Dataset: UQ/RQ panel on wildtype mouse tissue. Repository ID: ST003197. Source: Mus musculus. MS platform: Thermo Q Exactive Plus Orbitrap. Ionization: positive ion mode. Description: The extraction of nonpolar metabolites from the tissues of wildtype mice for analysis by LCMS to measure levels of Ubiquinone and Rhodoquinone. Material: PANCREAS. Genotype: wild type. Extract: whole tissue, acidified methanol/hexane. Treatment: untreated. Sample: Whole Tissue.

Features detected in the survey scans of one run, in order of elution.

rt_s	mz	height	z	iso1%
588	630.631	1.8e4	-	-
588	852.467	4.4e4	-	-
588	801.674	2.3e4	-	-
588	800.638	2.5e4	-	-
588	820.585	1.6e4	-	-
588	982.481	1.5e4	-	-
589	883.532	4.0e4	1	71
589	911.559	3.6e4	-	-
589	798.600	2.5e4	-	-
589	792.672	4.4e4	-	-
589	853.456	3.7e4	-	-
589	919.495	2.2e4	-	-
589	893.647	1.7e4	-	-
589	698.498	1.7e4	-	-
589	822.595	1.6e4	-	-
589	630.539	5.0e4	-	-
589	914.449	4.9e4	-	-
589	835.601	3.3e4	-	-
589	867.468	2.3e4	-	-
589	938.456	1.8e4	-	-
589	799.546	1.5e4	-	-
589	900.502	3.8e4	-	-
589	847.473	3.7e4	-	-
589	843.459	2.5e4	-	-
589	903.555	2.3e4	-	-
589	834.465	2.0e4	-	-
589	865.588	2.0e4	-	-
589	844.614	1.9e4	-	-
589	826.479	1.7e4	-	-
590	917.472	4.3e4	-	-
590	907.504	2.2e4	-	-
590	828.521	1.8e4	-	-
590	839.436	2.2e4	-	-
590	870.455	2.5e4	-	-
590	894.490	2.3e4	-	-
590	833.438	1.8e4	-	-
590	731.587	1.8e4	-	-
590	940.478	4.4e4	-	-
590	911.580	3.7e4	-	-
590	867.448	2.6e4	-	-
590	871.477	1.7e4	-	-
590	819.592	2.9e4	-	-
590	805.564	2.1e4	-	-
590	814.403	1.9e4	-	-
590	960.549	1.7e4	-	-
590	843.670	1.6e4	-	-
590	838.427	3.5e4	-	-
590	773.590	2.6e4	-	-
590	832.443	1.7e4	-	-
591	834.442	2.2e4	-	-
591	798.586	2.0e4	-	-
591	815.409	1.9e4	-	-
591	868.473	2.6e4	-	-
591	894.483	1.9e4	-	-
591	631.559	1.8e4	-	-
591	978.466	1.6e4	-	-
591	907.515	2.3e4	-	-
591	831.433	2.3e4	-	-
591	927.513	1.9e4	-	-
591	803.473	1.9e4	-	-
591	982.296	1.7e4	-	-
591	842.440	3.7e4	-	-
591	911.554	3.5e4	-	-
591	824.464	2.1e4	-	-
591	882.434	4.8e4	1	56
591	866.447	3.8e4	-	-
591	830.408	3.3e4	-	-
591	840.439	2.3e4	-	-
591	931.498	1.6e4	-	-
592	805.551	1.9e4	-	-
592	917.481	3.2e4	-	-
592	858.515	2.7e4	-	-
592	779.588	2.4e4	-	-
592	937.459	2.2e4	-	-
592	834.463	2.1e4	-	-
592	775.544	1.6e4	-	-
592	805.572	2.3e4	-	-
592	826.674	1.9e4	-	-
592	853.472	2.7e4	-	-
592	843.455	2.7e4	-	-
592	865.429	2.4e4	-	-
593	833.598	1.8e4	-	-
593	881.495	5.2e4	-	-
593	911.580	3.4e4	-	-
593	977.473	2.2e4	-	-
593	828.514	1.8e4	1	74
593	947.550	1.5e4	-	-
593	903.565	2.6e4	-	-
593	779.577	2.4e4	-	-
593	901.514	1.8e4	-	-
593	832.438	1.6e4	-	-
593	818.442	3.9e4	1	62
593	802.488	2.9e4	-	-
593	884.516	2.4e4	-	-
593	967.477	1.5e4	-	-
593	926.527	2.7e4	-	-
593	822.433	2.5e4	-	-
593	931.516	1.5e4	-	-
593	882.486	3.6e4	-	-
593	721.563	1.6e4	-	-
594	865.604	1.9e4	-	-
594	877.568	3.2e4	-	-
594	865.458	2.1e4	-	-
594	773.595	2.3e4	-	-
594	862.543	1.9e4	-	-
594	763.604	4.0e4	-	-
594	863.584	3.3e4	-	-
594	867.467	2.5e4	-	-
594	773.579	2.0e4	-	-
594	843.463	1.6e4	-	-
595	858.537	3.6e4	-	-
595	779.589	2.3e4	-	-
595	821.444	2.0e4	-	-
595	852.453	1.8e4	-	-
595	774.549	2.5e4	-	-
595	865.432	2.3e4	-	-
595	879.505	1.9e4	-	-
595	883.546	3.1e4	-	-
595	964.484	2.0e4	-	-
595	993.487	1.6e4	-	-
596	779.575	2.1e4	-	-
596	844.457	4.7e4	-	-
596	708.504	1.7e4	-	-
596	884.547	2.7e4	-	-
596	967.467	1.6e4	-	-
596	931.520	1.9e4	-	-
596	731.596	2.1e4	-	-
596	822.428	1.9e4	-	-
597	903.595	3.2e4	-	-
597	994.503	2.6e4	-	-
597	820.444	2.4e4	-	-
597	870.473	1.6e4	-	-
597	907.523	2.7e4	-	-
597	926.522	2.6e4	-	-
597	835.607	2.9e4	-	-
597	779.586	2.2e4	-	-
597	991.473	1.6e4	-	-
597	964.472	2.6e4	-	-
597	878.549	1.9e4	-	-
597	992.490	3.5e4	-	-
597	774.550	3.4e4	-	-
597	822.444	2.4e4	-	-
597	945.484	1.8e4	-	-
597	967.474	1.6e4	-	-
597	847.464	2.2e4	-	-
598	966.478	3.2e4	-	-
598	877.573	4.0e4	-	-
598	988.468	2.6e4	-	-
598	884.545	2.4e4	-	-
598	880.597	1.8e4	-	-
598	803.479	1.7e4	-	-
598	990.474	2.9e4	-	-
598	857.398	2.5e4	-	-
598	908.518	1.7e4	-	-
598	800.639	1.7e4	-	-
598	779.574	1.7e4	-	-
598	882.492	3.6e4	-	-
598	773.578	1.9e4	-	-
598	802.465	3.0e4	-	-
598	846.617	2.0e4	-	-
599	800.650	1.7e4	-	-
599	815.695	3.6e4	-	-
599	903.574	3.3e4	-	-
599	820.431	2.1e4	-	-
599	830.420	1.8e4	-	-
599	915.463	1.8e4	-	-
599	849.482	1.7e4	-	-
599	801.672	1.6e4	-	-
599	914.456	1.7e4	-	-
599	775.547	1.6e4	-	-
599	873.482	1.5e4	-	-
599	898.496	1.5e4	-	-
600	817.646	3.5e4	-	-
600	932.542	3.4e4	-	-
600	915.450	1.6e4	-	-
600	701.518	1.7e4	-	-
600	798.559	1.6e4	-	-
600	940.523	5.1e4	-	-
600	944.535	4.7e4	1	59
600	918.550	3.2e4	-	-
600	764.639	3.2e4	1	52
601	839.545	2.6e4	-	-
601	857.532	3.4e4	-	-
601	912.586	3.0e4	-	-
601	866.447	2.5e4	-	-
601	890.623	5.2e4	-	-
601	802.542	2.8e4	-	-
601	848.538	3.0e4	-	-
601	945.459	1.6e4	-	-
601	815.543	3.6e4	-	-
601	862.549	3.4e4	-	-
601	892.462	2.4e4	1	56
601	930.510	2.4e4	-	-
601	854.435	2.0e4	-	-
601	835.646	3.0e4	-	-
601	999.501	1.6e4	-	-
601	879.492	1.5e4	-	-
602	933.540	4.6e4	-	-
602	850.564	3.0e4	-	-
602	934.560	2.5e4	1	61
